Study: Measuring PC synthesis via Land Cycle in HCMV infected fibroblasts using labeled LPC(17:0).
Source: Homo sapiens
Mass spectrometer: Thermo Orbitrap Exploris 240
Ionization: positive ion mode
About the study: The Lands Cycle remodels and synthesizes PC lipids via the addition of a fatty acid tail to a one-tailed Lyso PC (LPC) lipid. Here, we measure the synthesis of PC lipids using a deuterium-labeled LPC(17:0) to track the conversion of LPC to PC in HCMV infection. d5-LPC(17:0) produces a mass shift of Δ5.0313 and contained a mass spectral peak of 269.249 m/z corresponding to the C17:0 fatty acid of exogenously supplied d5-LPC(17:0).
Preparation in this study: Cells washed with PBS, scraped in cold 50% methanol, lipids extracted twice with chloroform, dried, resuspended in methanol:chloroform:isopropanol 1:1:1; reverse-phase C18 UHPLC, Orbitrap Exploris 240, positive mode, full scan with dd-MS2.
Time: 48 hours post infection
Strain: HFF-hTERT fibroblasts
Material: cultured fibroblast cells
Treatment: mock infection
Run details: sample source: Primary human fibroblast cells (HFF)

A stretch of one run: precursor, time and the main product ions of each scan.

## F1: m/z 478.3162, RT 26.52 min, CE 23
459.9489 / 87
233.7663 / 100
82.8985 / 84
73.0572 / 96
62.9968 / 80
52.0179 / 91

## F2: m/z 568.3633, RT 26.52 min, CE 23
563.3057 / 95
351.0308 / 99
139.0430 / 100
67.9590 / 80

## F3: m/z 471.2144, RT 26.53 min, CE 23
471.2142 / 100
455.2900 / 6
361.9480 / 5
274.2673 / 5
206.0190 / 4
112.9590 / 4

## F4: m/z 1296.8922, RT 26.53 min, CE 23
867.6310 / 96
730.3092 / 94
225.8895 / 100
191.2301 / 87

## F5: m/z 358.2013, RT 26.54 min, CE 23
358.2036 / 100
159.8667 / 49

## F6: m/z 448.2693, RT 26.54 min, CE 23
360.2325 / 100
319.1886 / 83
311.3853 / 77
227.0951 / 86
176.9625 / 100
153.0044 / 100
133.9075 / 88

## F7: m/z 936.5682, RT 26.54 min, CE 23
667.2266 / 57
642.1590 / 53
225.1280 / 68
133.0862 / 100

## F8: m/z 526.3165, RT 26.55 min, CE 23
521.0770 / 35
518.8609 / 29
487.1780 / 33
374.8716 / 29
327.2013 / 100
255.1140 / 31
136.8906 / 27
133.0859 / 66
89.0598 / 32

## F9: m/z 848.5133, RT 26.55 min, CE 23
503.9734 / 44
451.4984 / 37
348.1916 / 48
314.7373 / 43
301.0602 / 40
290.3530 / 38
136.1112 / 51
133.0860 / 100
105.0701 / 46
89.0598 / 92

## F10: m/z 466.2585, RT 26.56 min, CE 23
337.6587 / 95
222.7430 / 84
147.9702 / 75
108.0893 / 76
89.9249 / 100
84.9604 / 83
52.9264 / 78

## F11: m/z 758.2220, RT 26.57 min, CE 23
758.2226 / 11
703.9907 / 4
506.2474 / 4
503.1072 / 55
470.1299 / 4
444.3059 / 3
429.4408 / 4
429.0893 / 50
415.0369 / 35
359.0293 / 33
355.0702 / 40
341.0181 / 11
313.1154 / 4
299.0618 / 100
295.1032 / 7
281.0505 / 25
239.0951 / 19
225.0433 / 8
221.0842 / 10
184.0740 / 6
167.0556 / 13
149.0446 / 9
148.8971 / 4
124.9893 / 4
116.9985 / 4

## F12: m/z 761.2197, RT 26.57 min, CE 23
523.9474 / 10
506.1082 / 17
432.0883 / 12
431.0869 / 21
358.0686 / 10
357.0688 / 12
301.0598 / 14
300.0627 / 27
299.0625 / 19
269.3201 / 11
251.1920 / 11
202.0658 / 16
184.0732 / 100
177.1122 / 11
114.1498 / 10
111.9160 / 11
89.0598 / 13
